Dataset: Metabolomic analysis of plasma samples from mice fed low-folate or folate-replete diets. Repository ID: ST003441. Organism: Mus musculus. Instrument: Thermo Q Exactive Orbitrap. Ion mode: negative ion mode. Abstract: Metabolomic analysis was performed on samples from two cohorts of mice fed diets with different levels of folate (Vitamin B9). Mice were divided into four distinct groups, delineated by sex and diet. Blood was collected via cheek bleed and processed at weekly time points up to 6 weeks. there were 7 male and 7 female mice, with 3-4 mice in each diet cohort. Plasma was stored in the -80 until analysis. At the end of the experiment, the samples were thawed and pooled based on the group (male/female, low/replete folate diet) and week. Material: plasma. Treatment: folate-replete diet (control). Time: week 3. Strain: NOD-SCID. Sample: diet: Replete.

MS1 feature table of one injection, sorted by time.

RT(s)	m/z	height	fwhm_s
847	80.965	2.5e5	7
847	384.193	1.1e5	22
847	521.329	8.6e4	12
847	236.106	5.8e4	304
847	531.337	5.7e4	13
847	279.069	5.1e4	24
847	401.189	4.3e4	18
847	317.025	3.3e4	31
848	293.176	3.3e5	314
848	379.207	2.6e5	16
848	156.078	2.0e5	19
848	391.181	1.1e5	17
848	213.085	5.1e4	19
848	303.072	3.2e4	17
848	413.163	3.2e4	19
850	138.094	4.1e5	7
850	182.110	7.8e4	23
850	253.077	4.4e4	25
850	565.295	4.3e4	14
850	295.034	3.9e4	25
851	178.060	3.9e5	25
851	174.102	1.0e5	19
851	229.062	6.6e4	23
851	165.089	3.8e4	18
851	235.122	3.5e4	192
852	245.088	5.6e4	28
853	205.095	1.7e5	24
853	94.993	7.6e4	27
853	238.128	5.1e4	275
855	187.071	8.1e4	23
856	80.965	2.7e5	10
857	301.051	9.7e4	33
858	125.900	5.3e4	13
863	91.022	4.1e5	10
867	121.030	2.5e5	9
871	95.980	1.8e5	52
873	121.030	2.5e5	11
873	74.994	3.8e4	235
874	80.965	2.5e5	9
876	125.900	5.7e4	13
